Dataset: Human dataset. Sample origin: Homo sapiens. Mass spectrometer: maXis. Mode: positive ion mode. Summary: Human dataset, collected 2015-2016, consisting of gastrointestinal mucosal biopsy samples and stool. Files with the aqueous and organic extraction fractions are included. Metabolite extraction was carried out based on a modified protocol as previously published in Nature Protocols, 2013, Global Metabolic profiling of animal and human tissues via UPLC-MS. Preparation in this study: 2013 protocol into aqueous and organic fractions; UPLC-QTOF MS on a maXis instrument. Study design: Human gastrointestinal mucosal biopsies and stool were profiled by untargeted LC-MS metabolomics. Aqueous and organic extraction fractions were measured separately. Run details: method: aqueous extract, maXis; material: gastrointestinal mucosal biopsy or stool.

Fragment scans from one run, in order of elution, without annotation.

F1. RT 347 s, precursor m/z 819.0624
{110.0711, 54}
{120.0808, 58}
{129.1011, 61}
{130.0665, 17}
{136.0756, 24}
{141.0993, 18}
{159.0737, 25}
{159.0924, 25}
{171.1132, 49}
{199.1073, 63}
{207.1097, 17}
{209.1009, 23}
{240.1337, 21}
{266.1214, 17}
{282.1427, 24}
{300.1551, 20}
{318.1658, 100}
{319.1682, 34}
{337.1958, 35}
{365.1931, 36}
{436.2298, 39}
{622.2930, 20}

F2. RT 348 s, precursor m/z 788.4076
{102.0545, 17}
{120.0789, 32}
{129.1004, 100}
{136.0744, 42}
{155.0768, 17}
{157.0591, 19}
{159.0884, 19}
{167.1175, 28}
{171.0718, 19}
{173.0920, 21}
{173.1278, 17}
{181.0557, 18}
{187.1437, 18}
{201.1223, 19}
{209.0928, 19}
{216.1378, 26}
{228.1723, 19}
{230.1124, 20}
{235.1112, 17}
{294.1512, 17}
{312.1602, 17}
{422.1855, 19}

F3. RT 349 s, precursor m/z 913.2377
{120.0800, 54}
{129.1034, 42}
{130.0638, 47}
{136.0731, 32}
{159.0906, 100}
{165.0989, 32}
{187.1465, 39}
{199.1334, 27}
{200.1351, 29}
{201.1191, 37}
{213.0864, 28}
{215.1384, 48}
{216.1119, 34}
{220.0902, 26}
{221.1265, 25}
{235.1059, 46}
{244.1057, 34}
{259.0901, 25}
{263.1031, 39}
{280.1281, 29}
{433.1472, 26}
{497.2318, 27}

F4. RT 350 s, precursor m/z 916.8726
{104.0528, 28}
{110.0707, 43}
{120.0800, 83}
{129.1008, 59}
{136.0764, 65}
{155.0762, 34}
{159.0906, 100}
{165.1011, 34}
{183.1467, 46}
{186.0869, 29}
{197.1265, 37}
{226.1179, 47}
{229.1484, 27}
{231.0916, 49}
{242.1851, 27}
{244.1051, 55}
{259.0885, 29}
{263.1032, 35}
{272.1775, 28}
{313.1584, 33}
{490.1735, 39}
{614.3185, 28}

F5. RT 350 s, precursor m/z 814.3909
{110.0700, 27}
{120.0805, 100}
{129.1025, 86}
{136.0757, 81}
{155.0792, 23}
{159.0873, 33}
{171.1128, 26}
{181.1018, 26}
{195.1113, 35}
{197.1264, 23}
{199.1066, 59}
{201.1245, 26}
{209.0926, 23}
{213.0868, 30}
{214.1183, 27}
{217.0786, 41}
{226.1204, 25}
{229.1172, 39}
{240.1325, 31}
{277.1239, 23}
{315.1710, 32}
{318.1656, 74}

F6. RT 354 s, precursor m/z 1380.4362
{130.0492, 50}
{147.0755, 53}
{168.0659, 24}
{201.0915, 23}
{204.0869, 21}
{209.0845, 20}
{245.1224, 20}
{260.1597, 100}
{342.1328, 20}
{376.1172, 20}
{389.1997, 38}
{453.1541, 22}
{584.2382, 21}
{658.3759, 35}
{659.3591, 21}
{741.3342, 30}
{1051.4862, 41}
{1051.9844, 26}
{1088.6058, 21}
{1352.9500, 26}
{1361.6278, 20}
{1372.7924, 21}

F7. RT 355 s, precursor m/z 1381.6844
{147.0753, 86}
{148.0841, 23}
{186.0795, 20}
{204.0856, 40}
{242.1445, 28}
{260.1588, 100}
{261.1608, 34}
{272.1598, 38}
{274.1361, 33}
{341.1633, 19}
{414.2378, 24}
{453.1612, 22}
{456.2049, 20}
{543.2347, 26}
{656.2939, 23}
{658.3812, 42}
{688.2051, 21}
{920.4728, 20}
{988.5269, 25}
{1051.9952, 53}
{1285.1088, 21}
{1362.6248, 20}

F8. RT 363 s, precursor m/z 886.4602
{102.0533, 36}
{110.0691, 52}
{120.0810, 43}
{129.1025, 82}
{132.0827, 41}
{136.0746, 88}
{169.0973, 35}
{185.0938, 42}
{199.1781, 85}
{200.0999, 39}
{227.1737, 57}
{229.1142, 37}
{233.0947, 35}
{244.0894, 43}
{256.1463, 45}
{284.1383, 72}
{318.1827, 43}
{326.1700, 48}
{415.2336, 100}
{416.2329, 41}
{555.2873, 41}
{578.3068, 54}

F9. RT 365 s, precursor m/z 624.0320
{393.9691, 3}
{455.9858, 2}
{475.9912, 3}
{477.9886, 4}
{540.0048, 12}
{558.0146, 4}
{622.0291, 100}

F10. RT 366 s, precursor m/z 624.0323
{393.9699, 3}
{413.9756, 3}
{455.9864, 2}
{475.9932, 3}
{477.9883, 5}
{540.0052, 12}
{558.0151, 4}
{622.0294, 100}
{624.0321, 2}

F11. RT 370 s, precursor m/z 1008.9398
{120.0788, 47}
{129.1008, 67}
{136.0749, 55}
{147.0759, 99}
{184.1063, 30}
{199.0677, 33}
{204.0841, 48}
{212.1029, 39}
{216.0995, 31}
{229.1290, 30}
{230.0762, 31}
{231.1005, 31}
{243.1320, 33}
{260.1601, 78}
{268.1330, 32}
{314.1684, 34}
{316.1511, 32}
{323.1342, 35}
{340.1616, 72}
{342.1254, 100}
{799.3222, 49}
{918.4670, 43}

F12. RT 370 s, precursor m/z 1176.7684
{110.0692, 22}
{129.1007, 42}
{130.0482, 26}
{136.0773, 27}
{147.0766, 62}
{169.0966, 24}
{204.0856, 30}
{212.1026, 24}
{229.1241, 39}
{243.1359, 29}
{260.1605, 100}
{314.1723, 35}
{340.1590, 42}
{342.1309, 59}
{371.1567, 25}
{502.2843, 24}
{658.3900, 30}
{671.2913, 23}
{741.3366, 25}
{789.4263, 26}
{871.3544, 22}
{921.9156, 27}

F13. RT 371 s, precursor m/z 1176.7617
{129.1048, 47}
{130.0491, 41}
{136.0749, 22}
{137.0819, 21}
{147.0760, 100}
{204.0861, 28}
{213.1045, 20}
{260.1598, 93}
{261.1661, 20}
{311.1343, 25}
{340.1605, 33}
{342.1301, 51}
{389.2016, 23}
{412.1388, 20}
{441.2087, 24}
{455.2110, 40}
{658.3881, 37}
{918.4705, 28}
{921.9358, 20}
{957.5298, 23}
{1051.4725, 22}
{1052.4685, 25}

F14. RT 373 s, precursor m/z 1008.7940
{120.0812, 47}
{126.0530, 29}
{129.1022, 56}
{130.0484, 34}
{136.0733, 60}
{147.0755, 82}
{183.1156, 31}
{203.1031, 27}
{212.1057, 44}
{226.1151, 26}
{227.1012, 32}
{229.1262, 35}
{260.1586, 100}
{261.1598, 31}
{301.1090, 47}
{311.1417, 28}
{324.0732, 31}
{340.1573, 33}
{342.1310, 71}
{371.1544, 30}
{455.2083, 26}
{658.3857, 29}

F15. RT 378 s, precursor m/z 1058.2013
{129.1006, 63}
{136.0813, 20}
{173.1265, 27}
{185.0933, 35}
{201.1232, 20}
{229.0829, 22}
{298.1361, 31}
{314.1707, 30}
{342.1660, 72}
{343.1697, 23}
{383.1865, 21}
{387.1905, 24}
{411.1876, 100}
{412.1896, 27}
{429.1984, 58}
{524.2692, 76}
{542.2780, 27}
{613.3179, 26}
{728.3461, 21}
{799.3849, 32}
{1015.5424, 22}
{1016.0171, 27}

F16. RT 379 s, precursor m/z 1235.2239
{120.0810, 66}
{121.0847, 21}
{129.1015, 26}
{153.1007, 28}
{159.0898, 20}
{191.1149, 22}
{201.0686, 22}
{201.1047, 47}
{203.0827, 27}
{213.0823, 22}
{229.0989, 53}
{230.1100, 35}
{249.1207, 18}
{272.1057, 31}
{315.1579, 19}
{341.1414, 56}
{358.1701, 20}
{376.1664, 100}
{377.1726, 21}
{418.1508, 20}
{529.1975, 20}
{588.3224, 22}

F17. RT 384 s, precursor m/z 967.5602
{120.0799, 71}
{129.1018, 100}
{136.0754, 21}
{187.1087, 34}
{199.1447, 24}
{201.0909, 24}
{201.1237, 23}
{215.1044, 21}
{217.1339, 16}
{225.1196, 18}
{233.1624, 44}
{234.1644, 17}
{243.1347, 25}
{244.0890, 18}
{244.1300, 17}
{268.1595, 20}
{286.1610, 16}
{326.1385, 18}
{326.2434, 18}
{356.2255, 16}
{390.2044, 26}
{730.8862, 18}

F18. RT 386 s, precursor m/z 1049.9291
{120.0801, 35}
{129.1000, 29}
{159.0906, 59}
{165.1015, 38}
{219.0778, 17}
{235.1059, 43}
{244.1060, 44}
{247.0759, 20}
{266.1099, 17}
{370.1208, 19}
{424.1965, 100}
{425.2035, 28}
{452.1911, 84}
{453.1971, 46}
{490.1749, 17}
{537.2785, 23}
{565.2745, 79}
{566.2772, 22}
{598.2553, 17}
{694.3215, 40}
{695.3176, 18}
{823.3610, 19}

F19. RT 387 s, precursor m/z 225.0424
{133.0127, 5}
{136.9324, 4}
{137.0091, 5}
{151.0212, 5}
{175.9553, 4}
{178.9641, 4}
{180.9822, 4}
{181.0221, 3}
{188.9812, 6}
{191.0002, 50}
{192.0005, 15}
{193.0006, 8}
{194.9904, 4}
{198.9998, 5}
{207.0302, 39}
{208.0342, 16}
{209.0114, 37}
{210.0092, 13}
{211.0093, 7}
{212.0132, 5}
{214.9861, 8}
{225.0418, 100}

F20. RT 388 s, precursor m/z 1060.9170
{120.0797, 40}
{129.1013, 100}
{138.0538, 34}
{146.0659, 28}
{159.0913, 50}
{187.1065, 40}
{211.1417, 35}
{216.0980, 33}
{228.1712, 34}
{229.1148, 34}
{244.1064, 35}
{411.1642, 32}
{424.1911, 63}
{425.1946, 35}
{452.1893, 55}
{453.1895, 45}
{490.1799, 31}
{565.2791, 61}
{609.2489, 28}
{694.3063, 28}
{728.2975, 28}
{1011.4893, 31}

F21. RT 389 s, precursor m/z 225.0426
{48.9870, 9}
{115.0609, 8}
{133.0124, 11}
{149.0193, 14}
{151.0225, 10}
{164.9842, 12}
{168.1444, 9}
{178.9621, 10}
{189.0198, 9}
{190.9999, 83}
{191.9989, 37}
{192.9968, 10}
{194.9893, 10}
{196.9702, 8}
{207.0305, 86}
{208.0315, 27}
{209.0103, 100}
{210.0134, 37}
{211.0073, 17}
{213.0076, 8}
{214.9879, 14}
{225.0421, 99}

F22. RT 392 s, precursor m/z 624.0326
{331.9537, 2}
{393.9687, 4}
{455.9857, 3}
{475.9933, 3}
{477.9886, 6}
{540.0051, 12}
{558.0148, 4}
{622.0294, 100}
{624.0332, 2}

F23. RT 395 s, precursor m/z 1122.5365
{103.0567, 31}
{104.0532, 32}
{110.0705, 34}
{120.0827, 60}
{129.1020, 100}
{130.0636, 31}
{136.0763, 59}
{155.0765, 42}
{159.0907, 31}
{167.0815, 34}
{171.1117, 33}
{173.1272, 31}
{183.1512, 32}
{200.0992, 32}
{201.1032, 31}
{203.0843, 34}
{204.0867, 33}
{376.1713, 48}
{382.1309, 32}
{478.2473, 32}
{611.0715, 33}
{684.8599, 34}

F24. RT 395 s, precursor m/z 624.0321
{393.9700, 3}
{413.9755, 2}
{415.9713, 2}
{455.9869, 3}
{475.9909, 3}
{477.9892, 5}
{540.0056, 12}
{558.0153, 4}
{622.0295, 100}
{624.0311, 2}

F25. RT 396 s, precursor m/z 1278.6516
{110.0700, 49}
{120.0809, 74}
{129.1037, 89}
{136.0756, 94}
{143.1160, 45}
{189.1202, 63}
{200.0990, 56}
{200.1407, 39}
{231.1026, 34}
{247.1117, 38}
{276.1748, 39}
{284.1251, 100}
{327.2061, 37}
{347.1667, 43}
{613.8212, 43}
{685.1043, 69}
{730.8870, 39}
{804.4014, 38}
{912.8231, 40}
{913.1375, 53}
{913.4755, 35}
{974.5266, 58}

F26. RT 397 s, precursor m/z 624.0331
{393.9701, 2}
{413.9755, 2}
{415.9718, 2}
{455.9857, 4}
{475.9914, 3}
{477.9885, 5}
{540.0051, 12}
{558.0145, 4}
{622.0293, 100}

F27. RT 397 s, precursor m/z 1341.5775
{110.0716, 35}
{120.0799, 100}
{129.1016, 93}
{136.0751, 64}
{143.1177, 28}
{189.1248, 47}
{191.1149, 36}
{201.1221, 26}
{203.1028, 29}
{231.0952, 25}
{266.1565, 26}
{284.1247, 58}
{355.1935, 27}
{397.2074, 27}
{649.3354, 26}
{656.3494, 31}
{730.6313, 27}
{730.8878, 28}
{761.3732, 26}
{842.0937, 26}
{912.4741, 25}
{912.8074, 32}

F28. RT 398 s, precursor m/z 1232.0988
{110.0709, 30}
{120.0809, 100}
{129.1013, 83}
{130.1056, 27}
{132.0993, 29}
{136.0738, 72}
{143.1175, 25}
{157.1306, 21}
{189.1241, 41}
{191.1167, 21}
{198.1224, 21}
{204.0806, 27}
{226.1186, 25}
{226.1558, 49}
{231.0957, 23}
{249.1578, 18}
{258.1439, 21}
{284.1234, 36}
{397.2004, 23}
{649.3353, 21}
{684.8557, 32}
{685.1121, 22}

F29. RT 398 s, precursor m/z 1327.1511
{110.0713, 48}
{120.0807, 100}
{129.1024, 100}
{136.0739, 79}
{138.0524, 45}
{167.0792, 37}
{185.1274, 60}
{189.1219, 42}
{191.1177, 40}
{201.1244, 51}
{212.1431, 36}
{213.1584, 50}
{226.1553, 48}
{231.0962, 64}
{280.1695, 35}
{284.1272, 90}
{300.1620, 38}
{656.3467, 56}
{656.8375, 82}
{842.0867, 45}
{912.8087, 55}
{1274.2938, 42}

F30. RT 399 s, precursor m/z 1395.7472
{120.0800, 97}
{129.1011, 68}
{132.0990, 31}
{136.0752, 63}
{187.1413, 38}
{189.1200, 36}
{191.1163, 30}
{198.1232, 34}
{201.1220, 30}
{204.0847, 35}
{226.1163, 36}
{226.1528, 41}
{284.1233, 100}
{343.1050, 31}
{656.8426, 30}
{684.8582, 43}
{685.1133, 34}
{685.3715, 31}
{730.6421, 34}
{730.9030, 36}
{785.6600, 40}
{858.4401, 34}

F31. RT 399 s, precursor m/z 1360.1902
{104.0524, 30}
{110.0713, 32}
{120.0804, 100}
{129.1015, 61}
{136.0754, 99}
{141.1044, 29}
{189.1228, 58}
{191.1183, 32}
{231.0982, 27}
{240.1366, 28}
{242.1578, 35}
{284.1220, 82}
{405.2129, 26}
{631.8075, 28}
{632.5858, 29}
{649.3489, 26}
{649.6003, 31}
{684.6084, 27}
{685.1141, 38}
{767.6477, 28}
{912.8072, 37}
{913.1425, 34}

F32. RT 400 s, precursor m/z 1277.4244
{102.0548, 28}
{110.0685, 50}
{120.0799, 100}
{129.1017, 41}
{132.1018, 38}
{136.0739, 51}
{173.1251, 26}
{183.1482, 25}
{185.1256, 24}
{189.1218, 56}
{200.1001, 39}
{201.1231, 39}
{226.1174, 23}
{284.1226, 52}
{302.2007, 24}
{632.0696, 30}
{684.8652, 25}
{685.1069, 26}
{730.8932, 26}
{841.7706, 24}
{875.1075, 24}
{913.1410, 24}

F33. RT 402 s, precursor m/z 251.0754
{111.9985, 12}
{121.0041, 10}
{121.0293, 12}
{130.0098, 21}
{139.0141, 12}
{148.9662, 7}
{149.0236, 100}
{150.0267, 10}
{157.9995, 7}
{166.9772, 14}
{178.9801, 6}
{179.9991, 10}
{184.9892, 8}
{193.9928, 8}
{195.0128, 14}
{202.9977, 8}
{204.9822, 7}
{207.0342, 8}
{220.9537, 7}
{222.9649, 10}
{223.0065, 6}
{238.9634, 8}

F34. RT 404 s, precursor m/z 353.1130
{93.9883, 5}
{102.9932, 7}
{111.9987, 5}
{121.0037, 7}
{130.0088, 12}
{139.0137, 6}
{149.0220, 16}
{167.9959, 20}
{177.0007, 29}
{181.0140, 4}
{186.0064, 47}
{195.0116, 100}
{196.0128, 5}
{204.0169, 35}
{207.0316, 4}
{209.0268, 7}
{214.0375, 4}
{223.0424, 12}
{225.0410, 4}
{233.0099, 4}
{251.0210, 5}
{269.0317, 5}

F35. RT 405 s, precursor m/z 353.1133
{93.9876, 5}
{102.9930, 5}
{111.9984, 7}
{121.0038, 6}
{130.0091, 10}
{139.0143, 6}
{149.0222, 16}
{167.9958, 18}
{177.0008, 30}
{186.0062, 50}
{195.0116, 100}
{196.0131, 4}
{204.0166, 37}
{207.0310, 5}
{209.0265, 8}
{214.0376, 6}
{222.9909, 3}
{223.0425, 10}
{225.0414, 4}
{233.0104, 3}
{251.0201, 5}
{269.0318, 4}

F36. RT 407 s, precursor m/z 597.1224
{149.0212, 3}
{189.0200, 6}
{207.0332, 5}
{225.0421, 3}
{233.0112, 9}
{243.0553, 2}
{251.0226, 10}
{252.0244, 3}
{269.0327, 10}
{270.0353, 4}
{281.0486, 55}
{282.0486, 8}
{287.0417, 2}
{299.0596, 100}
{300.0624, 10}
{301.0604, 3}
{307.0515, 2}
{317.0690, 24}
{318.0702, 5}
{375.0361, 8}
{393.0442, 15}

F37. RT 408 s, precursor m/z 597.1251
{149.0245, 5}
{177.0549, 3}
{189.0197, 6}
{207.0319, 4}
{225.0439, 8}
{233.0122, 16}
{243.0545, 5}
{251.0221, 18}
{269.0324, 22}
{281.0505, 57}
{282.0545, 9}
{299.0602, 100}
{300.0635, 15}
{301.0630, 6}
{303.0616, 4}
{317.0707, 27}
{318.0743, 4}
{375.0356, 6}
{375.2115, 4}
{393.0443, 10}
{394.0506, 4}
{411.0562, 5}

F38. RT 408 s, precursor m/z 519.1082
{136.0579, 11}
{149.0260, 24}
{189.0232, 40}
{207.0322, 58}
{219.0129, 10}
{225.0454, 22}
{226.0447, 23}
{233.0121, 71}
{234.0158, 17}
{243.0524, 27}
{251.0229, 46}
{252.0231, 18}
{269.0340, 100}
{287.0464, 15}
{297.0171, 40}
{297.1262, 10}
{298.0166, 12}
{299.0184, 16}
{315.0295, 71}
{317.0259, 50}
{333.0414, 38}
{335.0402, 23}

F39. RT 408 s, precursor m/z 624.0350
{393.9715, 2}
{413.9772, 2}
{415.9727, 2}
{455.9878, 3}
{475.9945, 3}
{477.9885, 5}
{540.0063, 12}
{558.0172, 4}
{622.0309, 100}
{624.0337, 2}

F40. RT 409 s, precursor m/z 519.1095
{149.0204, 18}
{189.0205, 26}
{207.0334, 46}
{208.0344, 12}
{223.0457, 12}
{225.0419, 39}
{233.0118, 53}
{243.0550, 20}
{251.0222, 77}
{252.0251, 17}
{269.0325, 76}
{287.0437, 22}
{287.1488, 12}
{288.0489, 13}
{297.0199, 52}
{299.0143, 16}
{315.0308, 100}
{317.0287, 19}
{318.0467, 15}
{333.0422, 40}
{335.0412, 20}
{517.2845, 16}

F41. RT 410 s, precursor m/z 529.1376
{149.0216, 32}
{177.0000, 8}
{189.0209, 12}
{190.0246, 10}
{195.0089, 9}
{207.0326, 20}
{211.0222, 10}
{218.0040, 12}
{225.0432, 55}
{233.0136, 43}
{243.0530, 23}
{251.0209, 59}
{261.0975, 9}
{269.0323, 50}
{270.0362, 13}
{287.0430, 14}
{307.0493, 96}
{308.0554, 12}
{315.0276, 12}
{325.0604, 100}
{326.0618, 31}
{327.0548, 9}

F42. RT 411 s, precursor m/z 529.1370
{149.0234, 9}
{177.0036, 8}
{188.9839, 9}
{189.0190, 13}
{207.0330, 17}
{209.0270, 9}
{225.0435, 42}
{233.0103, 23}
{243.0536, 12}
{251.0231, 20}
{251.0729, 7}
{252.0283, 13}
{269.0305, 32}
{287.0409, 9}
{298.1273, 7}
{307.0474, 67}
{308.0520, 17}
{315.0280, 9}
{325.0574, 100}
{326.0627, 15}
{327.0565, 8}
{377.0283, 9}

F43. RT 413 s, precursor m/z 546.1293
{133.0875, 14}
{149.0224, 31}
{164.0277, 16}
{189.0205, 21}
{207.0306, 43}
{225.0410, 28}
{233.0101, 65}
{243.0506, 17}
{251.0211, 44}
{251.0804, 16}
{252.0255, 22}
{269.0326, 100}
{279.0339, 17}
{280.0449, 15}
{295.9998, 16}
{323.0183, 23}
{323.1614, 15}
{324.0383, 40}
{342.0470, 95}
{343.0515, 26}
{346.0304, 17}
{494.0796, 15}

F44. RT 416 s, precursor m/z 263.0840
{93.9878, 17}
{102.9941, 19}
{111.9981, 38}
{121.0038, 33}
{130.0099, 44}
{132.0475, 14}
{139.0129, 30}
{149.0219, 43}
{161.1359, 12}
{167.9962, 26}
{186.0060, 36}
{187.0072, 15}
{189.0215, 21}
{195.0116, 100}
{197.0084, 22}
{204.0179, 57}
{205.0162, 12}
{207.0332, 21}
{219.0945, 26}
{225.0440, 29}
{235.0823, 21}
{263.0808, 66}

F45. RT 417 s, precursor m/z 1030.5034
{101.0690, 33}
{104.0526, 43}
{120.0804, 85}
{129.1009, 74}
{130.0638, 43}
{147.1119, 42}
{159.0914, 54}
{186.0892, 31}
{216.1360, 31}
{244.0920, 43}
{245.0912, 74}
{246.0984, 33}
{344.1634, 52}
{345.1620, 31}
{347.2281, 49}
{352.1066, 36}
{364.1547, 34}
{475.2850, 100}
{560.2354, 31}
{661.3445, 33}
{667.3271, 35}
{820.3774, 36}

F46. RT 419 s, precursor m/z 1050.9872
{120.0802, 52}
{129.1019, 24}
{133.0607, 19}
{136.0750, 21}
{159.0755, 13}
{199.1073, 20}
{201.0877, 13}
{216.0989, 17}
{227.1016, 23}
{229.0818, 33}
{229.1163, 19}
{235.1061, 20}
{244.0922, 100}
{245.0936, 14}
{246.1075, 32}
{357.1394, 41}
{357.1747, 22}
{358.1380, 14}
{470.2231, 22}
{571.2695, 17}
{581.2773, 20}
{709.3360, 16}

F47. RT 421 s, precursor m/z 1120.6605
{120.0798, 59}
{129.1017, 24}
{133.0596, 16}
{136.0753, 16}
{187.1428, 14}
{199.1070, 21}
{216.0972, 18}
{227.1026, 30}
{228.1331, 14}
{229.0816, 32}
{231.0960, 14}
{235.1070, 29}
{244.0919, 100}
{245.0924, 14}
{246.1073, 26}
{343.1561, 14}
{357.1387, 48}
{357.1765, 28}
{358.1404, 14}
{374.1735, 15}
{470.2198, 21}
{571.2728, 22}

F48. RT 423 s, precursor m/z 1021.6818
{110.0717, 18}
{120.0803, 44}
{129.1010, 100}
{136.0746, 33}
{159.0917, 34}
{169.0946, 18}
{169.1314, 30}
{171.1515, 17}
{183.1485, 17}
{185.1251, 24}
{186.1223, 16}
{197.1260, 24}
{213.0869, 21}
{226.1525, 16}
{231.0979, 26}
{284.1240, 24}
{286.1271, 16}
{296.1572, 16}
{297.1594, 18}
{367.1560, 21}
{805.3944, 16}
{897.4782, 29}

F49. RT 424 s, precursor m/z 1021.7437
{120.0792, 49}
{129.1008, 100}
{130.0659, 15}
{136.0737, 26}
{158.0928, 15}
{159.0904, 32}
{183.1113, 15}
{213.0863, 20}
{226.1173, 15}
{226.1515, 13}
{242.1105, 14}
{274.1205, 19}
{302.1554, 20}
{314.1794, 13}
{320.1178, 15}
{383.2016, 15}
{454.2422, 13}
{460.2453, 15}
{673.1104, 15}
{673.6041, 12}
{859.7650, 13}
{968.8526, 13}

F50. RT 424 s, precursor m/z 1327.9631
{110.0739, 28}
{120.0807, 61}
{129.1006, 100}
{136.0742, 31}
{170.1375, 24}
{187.0791, 27}
{199.1500, 31}
{200.1361, 62}
{284.1249, 70}
{581.3016, 26}
{640.8315, 24}
{656.8274, 27}
{684.8790, 28}
{860.1187, 33}
{865.4725, 31}
{871.5002, 28}
{877.4645, 32}
{890.5088, 25}
{897.1539, 24}
{1032.5536, 35}
{1286.4778, 24}
{1322.2860, 27}

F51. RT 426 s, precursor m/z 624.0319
{331.9525, 2}
{393.9695, 3}
{413.9753, 2}
{455.9861, 3}
{475.9931, 3}
{477.9879, 5}
{540.0055, 12}
{558.0158, 4}
{622.0294, 100}
{624.0315, 2}

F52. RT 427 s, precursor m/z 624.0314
{393.9695, 3}
{415.9703, 2}
{455.9867, 2}
{475.9928, 3}
{477.9887, 5}
{540.0057, 11}
{558.0153, 4}
{622.0300, 100}
{624.0342, 2}

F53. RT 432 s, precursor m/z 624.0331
{331.9532, 2}
{393.9691, 3}
{413.9750, 2}
{415.9715, 2}
{455.9879, 3}
{475.9917, 3}
{477.9872, 5}
{540.0054, 11}
{558.0139, 4}
{622.0292, 100}
{624.0317, 2}

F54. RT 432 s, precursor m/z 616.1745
{145.0108, 3}
{149.0236, 3}
{203.1063, 4}
{211.0984, 3}
{295.2172, 3}
{297.0164, 4}
{299.0598, 3}
{333.0603, 4}
{359.2605, 3}
{372.4224, 3}
{437.2040, 3}
{519.7435, 3}
{540.0266, 4}
{555.1509, 4}
{556.1763, 6}
{557.1606, 31}
{558.1642, 18}
{575.9516, 3}
{578.8604, 3}
{614.1852, 6}
{614.2628, 3}
{616.1756, 100}

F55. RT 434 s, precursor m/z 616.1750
{498.1512, 4}
{499.1462, 1}
{539.9944, 1}
{543.1454, 2}
{544.1547, 1}
{555.1654, 5}
{556.1675, 1}
{557.1614, 44}
{557.2552, 1}
{558.1633, 12}
{559.1695, 4}
{559.2684, 1}
{560.1699, 1}
{614.1802, 8}
{616.1750, 100}

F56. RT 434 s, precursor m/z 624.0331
{393.9698, 4}
{413.9758, 3}
{455.9862, 3}
{475.9918, 3}
{477.9890, 5}
{540.0055, 13}
{558.0140, 4}
{622.0293, 100}
{624.0322, 2}

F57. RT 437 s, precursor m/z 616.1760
{498.1503, 5}
{499.1514, 1}
{555.1651, 3}
{556.1709, 1}
{557.1620, 47}
{558.1648, 15}
{559.1693, 3}
{614.1790, 7}
{616.1758, 100}

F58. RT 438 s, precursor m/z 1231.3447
{110.0686, 29}
{120.0798, 58}
{129.1003, 22}
{159.0919, 18}
{183.1492, 22}
{186.1212, 20}
{198.1260, 23}
{224.1370, 28}
{242.1625, 24}
{284.1194, 17}
{498.1444, 22}
{571.1795, 31}
{615.1667, 100}
{616.1733, 81}
{617.1776, 43}
{645.8301, 25}
{681.6800, 22}
{684.6284, 18}
{912.8510, 17}
{1130.1804, 24}
{1187.5719, 18}
{1231.3389, 40}

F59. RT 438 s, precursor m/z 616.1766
{498.1480, 4}
{543.1444, 1}
{555.1647, 3}
{556.1728, 2}
{557.1623, 49}
{557.2307, 1}
{558.1655, 14}
{559.1671, 3}
{614.1802, 7}
{616.1758, 100}

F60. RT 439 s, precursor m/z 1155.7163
{120.0805, 100}
{129.1020, 65}
{136.0751, 95}
{157.1331, 38}
{204.1333, 52}
{235.0222, 70}
{242.1500, 35}
{244.0942, 32}
{249.1206, 40}
{280.0404, 37}
{315.1299, 54}
{318.0573, 45}
{326.1692, 43}
{428.2131, 52}
{478.1977, 34}
{522.1326, 52}
{523.1342, 37}
{631.3369, 34}
{794.4056, 100}
{795.4050, 43}
{907.4805, 67}
{1020.5686, 64}
